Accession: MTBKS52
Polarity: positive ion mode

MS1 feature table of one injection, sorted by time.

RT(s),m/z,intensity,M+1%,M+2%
1049,651.667,5.5e1,-,-
1049,570.606,4.3e1,-,-
1049,597.518,3.1e1,-,-
1049,529.459,2.6e1,-,-
1049,751.746,1.6e1,-,-
1050,565.550,6.5e1,-,-
1050,572.514,4.6e1,-,-
1050,570.489,4.4e1,-,-
1050,559.509,4.4e1,-,-
1050,528.554,2.9e1,-,-
1050,501.419,1.7e1,-,-
1050,524.528,6.0e1,-,-
1050,643.600,5.1e1,-,-
1050,684.631,5.1e1,-,-
1050,675.667,4.8e1,-,-
1050,539.537,4.7e1,-,-
1050,551.547,4.4e1,-,-
1050,491.440,2.5e1,-,-
1050,529.439,2.4e1,-,-
1050,462.395,1.1e1,-,-
1051,708.711,5.6e1,-,-
1051,599.539,4.2e1,-,-
1051,484.497,2.5e1,-,-
1051,542.457,1.5e1,-,-
1051,540.553,6.2e1,-,-
1051,663.671,4.8e1,-,-
1051,557.473,3.9e1,-,-
1051,521.498,3.8e1,-,-
1051,507.481,3.2e1,-,-
1051,385.300,2.9e1,-,-
1051,492.458,2.4e1,-,-
1051,391.301,2.3e1,-,-
1051,577.393,1.5e1,-,-
1052,611.536,2.9e1,-,-
1052,483.475,2.2e1,-,-
1052,543.593,1.4e1,-,-
1052,574.541,5.7e1,-,-
1052,567.577,5.3e1,-,-
1052,629.582,5.0e1,-,-
1052,655.619,4.4e1,-,-
1052,533.501,3.8e1,-,-
1052,584.527,3.3e1,-,-
1052,496.494,3.2e1,-,-
1052,711.670,3.0e1,-,-
1052,494.465,2.9e1,-,-
1053,696.668,5.5e1,-,-
1053,560.522,5.4e1,-,-
1053,587.544,4.4e1,-,-
1053,508.487,3.8e1,-,-
1053,639.670,3.2e1,-,-
1053,541.552,2.5e1,-,-
1053,515.436,2.0e1,-,-
1053,695.730,2.0e1,-,-
1053,173.080,1.1e1,-,-
1053,670.632,5.4e1,-,-
1053,698.657,5.1e1,-,-
1053,734.732,5.0e1,-,-
1053,535.508,4.4e1,-,-
1053,525.519,4.3e1,-,-
1053,520.501,3.9e1,-,-
1053,532.487,3.6e1,-,-
1053,545.493,2.7e1,-,-
1053,752.704,2.4e1,-,-
1053,339.355,2.3e1,-,-
1054,601.554,6.0e1,-,-
1054,751.544,5.2e1,-,-
1054,719.715,4.1e1,-,-
1054,583.605,3.9e1,-,-
1054,357.264,3.6e1,-,-
1054,519.469,3.3e1,-,-
1054,661.640,6.1e1,-,-
1054,496.482,3.1e1,-,-
1054,273.177,2.6e1,-,-
1055,554.573,6.3e1,43,-
1055,385.297,2.9e1,-,-
1055,625.676,2.0e1,-,-
1055,691.693,3.8e1,-,-
1055,495.473,1.7e1,-,-
1056,102.130,6.1e1,-,-
1056,401.294,4.5e1,-,-
1056,313.246,3.9e1,-,-
1056,129.993,3.5e1,-,-
1056,445.330,3.4e1,-,-
1056,663.480,3.0e1,-,-
1056,797.710,1.8e1,-,-
1056,523.514,4.1e1,-,-
1056,504.455,2.0e1,-,-
1057,663.658,5.6e1,-,-
1057,141.140,5.0e1,-,-
1057,742.707,3.1e1,-,-
1057,158.966,5.4e1,-,-
1057,565.547,5.2e1,-,-
1057,628.568,4.9e1,-,-
1057,573.517,4.2e1,-,-
1057,429.324,3.1e1,-,-
1057,528.432,2.1e1,-,-
1058,667.678,3.8e1,-,-
1058,760.719,3.4e1,-,-
1058,506.480,2.7e1,-,-
1058,733.563,2.1e1,-,-
